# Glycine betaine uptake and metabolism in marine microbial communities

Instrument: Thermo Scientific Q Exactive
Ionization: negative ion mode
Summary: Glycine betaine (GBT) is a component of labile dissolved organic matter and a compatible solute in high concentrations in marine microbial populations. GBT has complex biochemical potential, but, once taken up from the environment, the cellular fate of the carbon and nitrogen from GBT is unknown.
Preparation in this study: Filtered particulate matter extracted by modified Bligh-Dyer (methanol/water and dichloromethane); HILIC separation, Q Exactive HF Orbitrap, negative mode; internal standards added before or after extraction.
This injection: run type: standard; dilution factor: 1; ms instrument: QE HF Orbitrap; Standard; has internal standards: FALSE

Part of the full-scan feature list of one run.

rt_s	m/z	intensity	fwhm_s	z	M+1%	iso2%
1206	111.9364	1.5e5	9	-	-	-
1206	120.0193	1.5e5	12	-	-	-
1206	156.0559	1.3e5	9	-	-	-
1207	60.9737	2.7e5	35	-	-	-
1207	171.1384	1.9e5	22	-	-	-
1208	259.9198	1.8e5	48	-	-	-
1208	100.0029	1.2e5	13	-	-	-
1209	159.0669	5.8e5	12	-	-	-
1209	90.0086	3.8e5	12	-	-	-
1209	93.0083	3.5e5	18	-	-	-
1209	133.0398	2.5e5	7	-	-	-
1209	60.9784	2.5e5	17	-	-	-
1209	139.0503	2.1e5	13	-	-	-
1209	146.0351	1.9e5	17	-	-	-
1209	135.0554	1.9e5	16	-	-	-
1209	150.0300	1.9e5	17	-	-	-
1209	178.0616	1.9e5	12	-	-	-
1210	61.0099	2.2e5	21	-	-	-
1210	61.9986	2.0e5	9	-	-	-
1210	157.0862	1.2e5	14	-	-	-
1210	384.0245	1.2e5	6	-	-	-
1211	116.0244	2.3e5	14	-	-	-
1211	144.0558	2.0e5	30	-	-	-
1213	61.0038	3.3e5	6	-	-	-
1213	140.0456	2.6e5	33	-	-	-
1213	100.0393	2.0e5	20	-	-	-
1214	98.0236	6.5e5	246	-	-	-
1214	61.0091	2.1e5	12	-	-	-
1215	89.0232	1.0e5	5	-	-	-
1215	107.9330	9.7e4	16	-	-	-
1215	165.0186	1.3e5	18	-	-	-
1215	123.9011	1.1e5	13	-	-	-
1216	72.9919	1.4e5	15	-	-	-
1217	60.9670	5.4e5	8	-	-	-
1217	134.9846	2.8e5	21	-	-	-
1217	352.8946	2.1e5	6	-	-	-
1222	95.0240	5.5e5	8	-	-	-
1222	107.0240	5.4e5	7	-	-	-
1222	65.9972	4.6e5	8	-	-	-
1222	152.0457	2.6e5	8	-	-	-
1222	60.9733	2.1e5	7	-	-	-
1222	61.0096	1.8e5	9	-	-	-
1222	134.0714	1.6e5	8	-	-	-
1222	71.0127	1.5e5	8	-	-	-
1222	127.0503	1.3e5	8	-	-	-
1223	216.0890	1.8e5	8	-	-	-
1223	239.9233	1.4e5	18	-	-	-
1223	171.1384	1.3e5	9	-	-	-
1223	250.9207	1.3e5	13	-	-	-
1224	89.0232	1.2e5	8	-	-	-
1224	101.0345	1.1e5	11	-	-	-
1226	135.0554	1.6e5	10	-	-	-
1226	100.0029	1.4e5	9	-	-	-
1227	131.0354	5.9e5	4	-	-	-
1227	166.0615	2.3e5	8	-	-	-
1227	334.8966	2.2e5	40	-	-	-
1227	113.0345	2.0e5	23	-	-	-
1227	292.9060	1.1e5	11	-	-	-
1227	331.0005	1.1e5	14	-	-	-
1229	60.9800	6.2e5	10	-	-	-
1229	356.8853	1.5e5	8	-	-	-
1229	156.9077	1.5e5	17	-	-	-
1230	63.9995	2.3e5	33	-	-	-
1230	116.9334	1.7e5	53	-	-	-
1230	123.9010	1.5e5	6	-	-	-
1230	227.9855	1.4e5	10	-	-	-
1230	332.9017	9.2e4	7	-	-	-
1230	61.0274	2.4e5	4	-	-	-
1230	213.0729	1.5e5	35	-	-	-
1231	143.0704	1.7e5	17	-	-	-
1231	132.9834	1.6e5	43	-	-	-
1232	160.0508	1.9e5	16	-	-	-
1232	339.9045	1.0e5	14	-	-	-
1232	120.0193	9.7e4	6	-	-	-
1233	61.0040	3.6e5	30	-	-	-
1233	87.0188	1.6e5	46	-	-	-
1233	284.2678	1.2e5	9	-	-	-
1234	400.8682	2.1e5	28	-	-	-
1235	303.9031	2.3e5	27	-	-	-
1237	133.0398	2.9e5	18	-	-	-
1237	146.0352	2.1e5	8	-	-	-
1237	178.0616	1.6e5	13	-	-	-
1237	484.8385	1.4e5	18	-	-	-
1238	61.9984	2.1e5	10	-	-	-
1238	61.0063	1.4e5	8	-	-	-
1240	90.0086	3.1e5	18	-	-	-
1240	190.0730	2.4e5	13	-	-	-
1240	157.0862	1.1e5	10	-	-	-
1241	165.0187	2.0e5	17	-	-	-
1241	199.1699	1.5e5	40	-	-	-
1241	184.9674	1.2e5	7	-	-	-
1241	210.0593	1.0e5	15	-	-	-
1242	60.9574	2.5e5	7	-	-	-
1242	110.0236	1.1e5	9	-	-	-
1243	63.9995	1.6e5	7	-	-	-
1243	214.0809	1.2e5	19	-	-	-
1244	60.9669	6.1e5	14	-	-	-
1244	227.9802	2.1e5	17	-	-	-
1245	96.9874	1.5e5	13	-	-	-
1246	205.0729	1.2e5	9	-	-	-
1246	168.9604	9.7e4	6	-	-	-
1247	87.0188	1.7e5	5	-	-	-
1248	133.0593	1.5e5	18	-	-	-
1248	160.9641	1.4e5	15	-	-	-
1248	378.8745	9.9e4	8	-	-	-
1249	60.9566	3.8e5	14	-	-	-
1250	61.0034	4.4e5	11	-	-	-
1251	61.0100	2.1e5	17	-	-	-
1251	143.0704	1.5e5	36	-	-	-
1252	213.0728	1.6e5	5	-	-	-
1252	174.9650	1.3e5	9	-	-	-
1253	60.8695	6.2e5	26	-	-	-
1253	174.0667	1.6e5	34	-	-	-
1254	112.9982	1.8e5	33	-	-	-
1254	85.0283	1.7e5	28	-	-	-
1254	135.0442	1.1e5	8	-	-	-
1255	332.9013	9.9e4	10	-	-	-
1256	146.0351	2.4e5	35	-	-	-
1256	227.9796	2.0e5	19	-	-	-
1256	204.0887	1.7e5	7	-	-	-
1257	60.9474	2.5e5	28	-	-	-
1257	185.0825	1.6e5	15	-	-	-
1259	84.0079	2.5e5	29	-	-	-
1259	138.0300	1.9e5	24	-	-	-
1259	100.0029	1.8e5	23	-	-	-
1259	228.0887	1.5e5	13	-	-	-
1259	160.0621	1.5e5	26	-	-	-
1259	331.0002	1.4e5	7	-	-	-
1259	200.0574	1.2e5	8	-	-	-
1259	101.0346	1.1e5	26	-	-	-
1259	238.9486	8.5e4	21	-	-	-
1259	60.9738	1.9e5	13	-	-	-
1259	72.9920	1.5e5	37	-	-	-
1260	147.0667	3.8e5	19	-	-	-
1260	177.0776	3.7e5	21	-	-	-
1260	186.0781	3.6e5	25	-	-	-
1260	178.0617	1.8e5	20	-	-	-
1260	199.1699	1.6e5	20	-	-	-
1260	160.9641	1.2e5	9	-	-	-
1260	239.9234	1.1e5	6	-	-	-
1262	87.0188	1.7e5	25	-	-	-
1262	89.0232	1.5e5	29	-	-	-
1262	123.9011	1.4e5	12	-	-	-
1263	115.0390	2.8e5	55	-	-	-
1263	71.0127	1.4e5	8	-	-	-
1264	86.0236	6.8e5	19	-	-	-
1264	150.0665	6.6e5	17	-	-	-
1264	95.0240	6.2e5	16	-	-	-
1264	108.0192	6.0e5	14	-	-	-
1264	124.0506	5.4e5	21	-	-	-
1264	171.0669	5.3e5	19	-	-	-
1264	82.0399	5.0e5	19	-	-	-
1264	90.0086	5.0e5	15	-	-	-
1264	125.0346	4.7e5	13	-	-	-
1264	121.0397	4.4e5	16	-	-	-
1264	149.0461	4.4e5	17	-	-	-
1264	138.0663	4.2e5	5	-	-	-
1264	152.0457	4.1e5	8	-	-	-
1264	111.0189	3.8e5	5	-	-	-
1264	91.0209	3.8e5	36	-	-	-
1264	166.0616	3.8e5	7	-	-	-
1264	137.0347	3.4e5	18	-	-	-
1264	144.0558	3.2e5	14	-	-	-
1264	119.0240	3.0e5	32	-	-	-
1264	202.0731	2.9e5	26	-	-	-
1264	140.0456	2.5e5	18	-	-	-
1264	173.0826	2.5e5	31	-	-	-
1264	69.0082	2.4e5	16	-	-	-
1264	84.0192	2.3e5	18	-	-	-
1264	127.0503	2.2e5	19	-	-	-
1264	198.0781	2.2e5	13	-	-	-
1264	89.0133	2.1e5	7	-	-	-
1264	146.0715	2.0e5	27	-	-	-
1264	151.0505	1.5e5	22	-	-	-
1264	191.0570	1.5e5	20	-	-	-
1264	128.0342	1.2e5	8	-	-	-
1265	110.0349	6.5e5	15	-	-	-
1265	130.0401	6.5e5	15	-	-	-
1265	93.0083	3.9e5	14	-	-	-
1265	96.0080	3.3e5	20	-	-	-
1265	114.0186	3.2e5	6	-	-	-
1265	116.0243	3.0e5	7	-	-	-
1265	94.0035	2.5e5	6	-	-	-
1265	173.0462	2.4e5	32	-	-	-
1265	139.0504	2.3e5	38	-	-	-
1265	123.0190	2.3e5	12	-	-	-
1265	216.0889	2.2e5	18	-	-	-
1265	150.0300	2.1e5	14	-	-	-
1265	129.0911	2.1e5	23	-	-	-
1265	164.0459	2.1e5	26	-	-	-
1265	134.0714	1.9e5	27	-	-	-
1265	108.0556	1.8e5	7	-	-	-
1265	104.0244	1.7e5	18	-	-	-
1265	98.0348	1.7e5	17	-	-	-
1266	154.9715	1.7e5	23	-	-	-
1266	63.9995	1.6e5	8	-	-	-
1267	61.0029	4.0e5	4	-	-	-
1267	85.0284	1.2e5	8	-	-	-
1269	61.0100	1.9e5	12	-	-	-
1269	286.9225	8.5e4	5	-	-	-
